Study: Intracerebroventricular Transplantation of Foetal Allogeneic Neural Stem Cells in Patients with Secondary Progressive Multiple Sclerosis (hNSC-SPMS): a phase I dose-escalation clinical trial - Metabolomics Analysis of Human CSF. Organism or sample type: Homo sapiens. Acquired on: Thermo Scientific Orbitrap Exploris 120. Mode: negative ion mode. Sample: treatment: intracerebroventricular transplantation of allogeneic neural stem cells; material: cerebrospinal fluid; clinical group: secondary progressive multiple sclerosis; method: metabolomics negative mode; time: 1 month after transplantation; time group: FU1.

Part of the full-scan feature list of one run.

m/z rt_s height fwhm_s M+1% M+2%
302.0518 34 7.5e4 4 - -
290.9450 34 1.0e6 2 3 79
185.9550 34 2.0e5 2 13 -
178.9507 34 9.6e4 2 - -
291.9446 34 9.5e4 2 - -
124.0404 34 8.6e4 5 - -
126.9051 34 8.3e4 4 - -
113.0357 34 7.4e4 15 - -
439.9632 34 7.1e4 2 - -
247.4382 34 6.6e4 2 - -
256.9395 34 6.5e4 2 - -
307.9585 34 1.0e6 3 9 -
196.8853 34 5.5e5 2 - -
101.0244 34 3.6e5 5 - -
274.9722 34 1.3e5 3 - -
254.9493 34 1.3e5 3 - -
405.0286 34 9.4e4 2 - -
197.8853 34 7.4e4 2 - -
160.9391 34 7.2e4 3 - -
203.9474 34 3.0e5 3 - -
310.9691 34 3.0e5 3 - -
328.9426 34 2.7e5 2 11 38
273.0103 34 2.6e5 2 11 20
213.0017 34 2.6e5 3 8 -
293.9428 34 2.2e5 3 12 -
345.9045 34 1.6e5 2 - -
314.9269 34 1.5e5 2 - -
536.9339 34 1.3e5 2 - -
168.9993 34 1.3e5 4 - -
118.9421 34 1.3e5 3 - -
250.9324 34 1.2e5 2 - -
158.9598 34 1.1e5 3 - -
404.9286 34 1.0e5 2 - -
460.9482 34 8.5e4 2 - -
353.8990 34 6.5e4 2 - -
288.9875 35 1.0e6 3 8 -
438.9664 35 4.6e5 2 - -
294.9404 35 3.5e5 2 - -
247.9372 35 2.6e5 2 23 19
440.9618 35 2.1e5 2 - -
366.8887 35 2.0e5 2 - -
196.9232 35 1.9e5 2 - -
494.8861 35 1.3e5 2 31 67
240.8958 35 1.2e5 2 - -
116.9492 35 1.1e5 3 - -
178.9632 35 8.7e4 2 - -
420.9937 35 8.0e4 3 - -
206.9426 35 7.8e4 2 - -
344.9067 35 1.1e6 2 6 39
442.8744 35 2.8e5 2 - -
310.9534 35 2.3e5 3 - -
406.9924 35 1.4e5 2 - -
326.9341 35 1.3e5 3 - -
91.0221 35 1.2e5 3 - -
171.1027 35 1.1e5 18 - -
444.8697 35 1.1e5 2 - -
425.0029 35 8.5e4 2 - -
312.9533 35 7.7e4 2 - -
368.8841 35 7.5e4 2 - -
464.8563 35 7.2e4 2 - -
348.8145 35 1.1e5 2 - -
279.9371 35 7.4e4 2 - -
248.9784 35 2.1e5 2 - -
97.9595 35 9.8e4 3 - -
138.9707 36 1.3e6 3 - -
161.0456 36 7.6e5 5 - -
188.8565 36 5.4e5 2 - -
135.8948 36 5.2e5 2 - -
98.9559 36 5.2e5 4 - -
283.9140 36 4.7e5 3 - -
210.0286 36 3.3e5 4 - -
237.0074 36 3.0e5 4 - -
254.9816 36 2.8e5 4 - -
264.9434 36 2.8e5 2 - -
132.9002 36 2.6e5 2 - -
137.8919 36 1.8e5 1 - -
188.0565 36 1.5e5 2 - -
159.0299 36 1.1e5 2 - -
286.8238 36 8.3e4 2 - -
116.9725 36 7.2e4 1 - -
286.9088 36 6.3e5 3 - -
202.0722 36 5.9e5 4 - -
85.0294 36 4.7e5 3 - -
216.9094 36 4.4e5 4 - -
154.9188 36 4.3e5 3 - -
435.0451 36 3.7e5 4 - -
133.0143 36 2.7e5 3 - -
260.0776 36 2.7e5 5 - -
208.8574 36 2.6e5 2 - -
180.9004 36 2.4e5 3 - -
266.9404 36 1.6e5 2 - -
259.0225 36 1.5e5 4 - -
154.9987 36 1.3e5 3 - -
294.7085 36 1.3e5 2 - -
189.0041 36 1.2e5 3 - -
268.8510 36 1.1e5 1 - -
217.0162 36 1.1e5 3 - -
66.0098 36 9.7e4 18 - -
330.8418 36 8.3e4 2 - -
189.4946 36 6.4e4 2 - -
264.9055 36 2.4e5 4 - -
242.9913 36 1.5e5 3 - -
289.0678 36 1.4e5 5 - -
170.8837 36 1.4e5 2 - -
180.9024 36 1.4e5 3 - -
182.8976 36 1.3e5 3 - -
154.9062 36 1.3e5 2 - -
292.7121 36 1.2e5 2 83 -
158.9391 36 1.0e5 2 - -
248.0235 36 9.7e4 4 - -
132.9368 37 2.8e5 2 - -
174.0409 37 2.3e5 3 - -
130.9986 37 2.1e5 3 - -
208.9858 37 2.0e5 2 - -
128.0353 37 1.8e5 2 - -
558.1676 37 1.5e5 3 - -
207.0145 37 9.7e4 2 - -
296.7050 37 9.3e4 2 - -
204.0335 37 9.1e4 3 - -
98.9644 37 8.9e4 4 - -
286.0762 37 7.9e4 6 - -
210.9829 37 7.7e4 2 - -
87.0087 37 1.3e6 4 - -
167.8344 37 9.4e5 4 - -
205.0353 37 3.8e5 3 - -
206.8605 37 2.8e5 3 - -
195.8109 37 2.0e5 3 - -
285.9111 37 1.9e5 3 - -
199.8050 37 1.9e5 2 - -
156.9159 37 1.5e5 3 - -
220.9158 37 1.4e5 3 - -
155.8657 37 1.3e5 3 - -
266.9016 37 1.2e5 3 - -
259.0130 37 1.2e5 3 - -
142.9986 37 1.0e5 3 - -
275.1250 37 1.0e5 3 - -
231.0987 37 9.0e4 2 - -
302.0994 37 8.4e4 3 - -
130.0228 37 7.8e4 2 - -
197.8079 37 2.4e5 3 - -
179.0560 37 2.1e5 3 - -
87.9726 37 1.8e5 2 - -
647.1279 37 1.6e5 4 - -
169.8317 37 1.1e5 3 - -
660.6635 37 1.0e5 2 - -
367.2435 37 1.0e5 3 - -
344.0754 37 9.4e4 3 - -
225.0616 37 9.3e4 2 - -
264.9520 37 9.3e4 3 - -
721.1462 37 9.2e4 2 - -
599.1941 37 8.3e4 5 - -
801.3394 37 6.9e4 2 - -
642.3299 37 6.6e4 2 - -
274.1045 37 1.1e6 3 11 -
85.0295 37 6.6e5 2 - -
178.9051 37 6.2e5 4 - -
147.0299 37 5.7e5 3 - -
226.9964 37 4.5e5 3 - -
166.0438 37 4.5e5 3 - -
96.9698 37 4.4e5 4 - -
209.0302 37 3.0e5 3 - -
241.0119 37 2.4e5 3 - -
88.9880 37 2.3e5 3 - -
333.0594 37 2.1e5 3 - -
197.9731 37 2.0e5 2 - -
179.9030 37 1.8e5 3 - -
78.9591 37 1.8e5 4 - -
174.0171 37 1.7e5 2 - -
228.9935 37 1.6e5 4 - -
153.8686 37 1.5e5 3 - -
481.6596 37 1.3e5 5 61 -
330.4814 37 1.2e5 2 - -
132.0303 37 1.1e5 3 - -
354.8759 37 7.5e4 2 - -
303.9431 37 7.2e4 4 - -
571.1116 38 5.4e5 5 - -
267.0722 38 4.2e5 3 - -
80.9749 38 3.8e5 4 - -
170.8294 38 3.4e5 3 - -
573.1084 38 3.3e5 4 47 -
365.2464 38 2.9e5 3 - -
197.0222 38 2.7e5 3 - -
693.3361 38 2.0e5 2 - -
835.3435 38 1.7e5 2 - -
98.9669 38 1.5e5 4 - -
497.6591 38 1.5e5 2 - -
692.6697 38 1.5e5 1 - -
873.3419 38 1.5e5 2 - -
353.0596 38 1.4e5 2 - -
147.9589 38 1.3e5 11 - -
500.0906 38 1.2e5 3 - -
393.2777 38 1.1e5 3 - -
229.0119 38 9.6e4 3 - -
640.9992 38 9.0e4 2 - -
349.0550 38 7.4e4 2 - -
839.3372 38 1.8e5 1 - -
785.0028 38 1.8e5 1 - -
840.0018 38 1.7e5 2 - -
646.1311 38 1.7e5 3 - -
730.0032 38 1.2e5 2 - -
290.0882 38 1.1e5 3 - -
230.0670 38 9.4e4 3 - -
254.0784 38 8.9e4 2 - -
201.0708 38 6.8e4 2 - -
171.0065 38 1.1e6 3 - -
296.0381 38 3.2e5 2 - -
149.0456 38 2.5e5 3 - -
695.3323 38 2.3e5 2 - -
838.0057 38 2.2e5 3 - -
838.6720 38 2.0e5 2 - -
837.3402 38 1.9e5 2 - -
423.0739 38 1.7e5 2 - -
695.9980 38 1.6e5 2 - -
167.0447 38 1.5e5 2 - -
99.0088 38 1.4e5 3 - -
462.9893 38 1.3e5 2 - -
396.1146 38 1.1e5 2 - -
329.4828 38 1.0e5 2 - -
307.1147 38 1.0e5 2 - -
648.1283 38 1.0e5 3 - -
409.9859 38 8.5e4 2 - -
766.0029 38 8.2e4 1 - -
337.0778 38 6.4e4 2 - -
105.0194 38 1.2e6 3 - -
142.9729 38 4.9e5 2 - -
70.9461 38 4.6e5 2 - -
72.9431 38 3.8e5 2 - -
195.9760 38 3.5e5 2 - -
87.9726 38 3.3e5 2 - -
193.9790 38 2.9e5 2 - -
89.9697 38 2.6e5 1 - -
836.6743 38 2.4e5 1 - -
645.1305 38 2.2e5 3 - -
572.1119 38 2.1e5 4 - -
117.0194 38 2.1e5 6 - -
694.6669 38 2.0e5 2 - -
170.8323 38 1.8e5 3 - -
160.8421 38 1.7e5 2 - -
303.9797 38 1.4e5 1 - -
123.9493 38 1.4e5 1 - -
328.4843 38 1.2e5 2 - -
199.0193 38 1.2e5 2 - -
786.3338 38 1.2e5 2 - -
872.6761 38 9.3e4 1 - -
140.0119 38 8.7e4 1 - -
355.9842 38 8.7e4 2 - -
204.8253 39 7.0e5 1 - -
497.0928 39 6.9e5 4 38 55
202.8284 39 5.3e5 1 - -
140.9759 39 5.3e5 2 - -
82.9720 39 1.9e5 3 - -
288.7783 39 1.6e5 2 - -
180.8596 39 1.5e5 3 - -
177.8599 39 6.7e4 2 - -
184.9443 39 4.3e5 1 - -
78.9189 40 9.0e5 2 - -
262.9762 40 5.2e5 2 - -
108.9020 40 4.2e5 1 - -
124.9914 40 4.1e5 1 - -
205.0175 40 8.0e5 1 - -
80.9169 40 6.7e5 9 - -
128.0354 40 6.2e5 2 - -
334.9506 40 1.2e6 1 - -
217.0484 40 1.2e6 1 - -
213.0172 40 1.0e6 1 - -
200.0540 40 9.0e5 1 - -
514.9691 40 8.5e5 1 - -
189.0404 40 7.6e5 1 - -
267.0721 40 6.3e5 1 - -
415.0211 40 5.5e5 1 - -
219.0455 40 4.6e5 1 - -
605.0043 41 1.3e6 1 - -
403.0834 41 1.2e6 1 - -
325.1253 41 1.1e6 1 - -
403.0002 41 1.1e6 1 - -
687.0075 41 1.0e6 1 - -
213.0493 41 1.0e6 1 - -
797.0416 41 1.0e6 1 - -
309.0681 41 1.0e6 1 - -
349.0494 41 9.7e5 1 - -
194.9887 41 9.6e5 2 - -
267.0462 41 9.5e5 1 - -
177.0405 41 9.2e5 1 - -
391.0711 41 9.1e5 1 - -
143.0212 41 9.0e5 1 - -
783.0258 41 8.6e5 1 - -
431.0525 41 7.7e5 1 - -
473.0744 41 6.7e5 1 - -
377.0553 41 6.7e5 1 - -
567.0065 41 6.7e5 1 - -
344.9792 41 6.1e5 1 - -
555.0772 41 5.9e5 1 - -
298.1144 41 5.8e5 1 - -
879.0446 41 5.6e5 1 - -
426.9823 41 5.3e5 1 - -
73.0295 41 4.8e5 2 - -
388.9845 41 4.8e5 8 - -
470.9875 41 4.7e5 1 - -
649.0096 41 4.3e5 1 - -
187.0378 41 4.3e5 1 - -
295.0523 41 4.0e5 1 - -
508.9855 41 3.9e5 2 - -
159.0299 41 3.8e5 1 - -
186.0384 41 3.8e5 2 - -
637.0805 41 3.6e5 1 - -
459.0585 41 3.2e5 1 - -
769.0107 41 2.9e5 1 - -
623.0644 41 2.8e5 1 - -
142.0231 41 1.5e5 2 - -
118.0510 41 1.1e6 2 - -
307.0647 41 6.1e5 1 - -
294.0685 41 5.3e5 1 - -
343.0622 41 5.2e5 2 - -
235.0200 41 4.3e5 1 - -
903.0054 41 3.9e5 3 - -
197.0666 41 3.8e5 1 - -
541.0614 41 3.4e5 1 - -
317.0232 41 3.4e5 1 - -
552.9907 41 3.0e5 5 - -
170.0435 41 2.7e5 1 - -
731.0333 41 2.5e5 3 - -
98.0248 41 2.1e5 2 - -
130.0622 41 8.6e5 1 - -
724.9843 41 8.1e5 3 - -
154.0622 41 7.5e5 2 - -
198.0496 41 5.6e5 1 - -
211.0823 41 3.1e5 1 - -
413.0531 41 2.8e5 2 - -
74.0248 41 2.7e5 8 - -
249.0468 41 1.8e5 2 - -
297.1191 41 8.6e5 1 - -
83.0251 41 3.5e5 1 - -
187.0976 41 1.7e5 1 - -
199.0379 42 1.0e6 1 - -
199.0588 42 9.8e5 1 - -
111.0088 42 1.2e6 1 - -
184.0591 42 1.2e6 1 - -
85.0295 42 9.4e5 2 - -
546.9624 42 6.4e5 8 - -
165.0768 42 5.7e5 1 - -
337.0154 42 5.4e5 1 - -
480.9903 42 4.7e5 6 - -
348.0653 42 4.3e5 1 - -
157.0870 42 4.2e5 1 - -
83.0139 42 3.9e5 2 - -
183.0275 42 3.6e5 1 - -
171.1027 42 2.4e5 4 - -
507.1214 42 1.4e5 2 - -
591.0249 42 1.1e6 6 16 -
398.9873 42 7.3e5 5 - -
764.9772 42 3.6e5 7 - -
130.9442 42 3.4e5 3 - -
452.9954 42 3.1e5 3 - -
738.9998 43 1.1e6 7 - -
164.0717 43 9.8e5 2 - -
778.9920 43 6.3e5 6 - -
830.9485 43 5.9e5 3 - -
926.9670 43 5.7e5 4 - -
467.0112 43 5.3e5 3 - -
370.9924 43 5.0e5 4 - -
567.0273 43 4.2e5 4 - -
246.0748 43 4.2e5 2 - -
628.9654 43 4.0e5 4 - -
912.9513 43 3.5e5 4 - -
722.9667 43 2.8e5 5 - -
635.9911 43 2.7e5 3 - -
654.9617 43 2.7e5 6 - -
888.9900 43 2.6e5 3 - -
792.9712 43 2.6e5 3 - -
567.9856 43 2.4e5 3 - -
649.9885 43 2.3e5 2 - -
468.9461 43 2.2e5 2 - -
672.9913 43 2.1e5 4 - -
386.9430 43 2.0e5 2 - -
673.0280 43 1.7e5 4 - -
740.9576 43 1.6e5 3 - -
642.9811 43 1.2e6 7 22 -
385.0081 43 1.0e6 4 - -
316.9843 43 8.3e5 7 - -
464.9591 43 6.1e5 8 - -
575.9970 43 5.9e5 7 - -
577.0098 43 5.7e5 7 - -
587.9814 43 4.0e5 3 - -
288.9894 43 4.0e5 3 - -
613.9601 43 3.3e5 6 - -
546.9800 43 2.6e5 6 - -
397.9750 43 2.5e5 2 - -
152.9782 43 2.5e5 6 - -
898.9353 43 2.3e5 6 - -
789.9445 43 2.0e5 7 - -
668.9582 43 1.8e5 3 - -
525.0166 43 1.5e5 3 - -
600.9707 43 1.0e6 7 - -
303.0050 43 9.9e5 5 - -
666.9424 43 9.2e5 6 - -
844.9639 43 8.1e5 6 26 -
640.9639 43 7.0e5 6 - -
493.9939 43 6.2e5 6 - -
538.9647 43 5.9e5 6 - -
884.9562 43 5.6e5 6 27 -
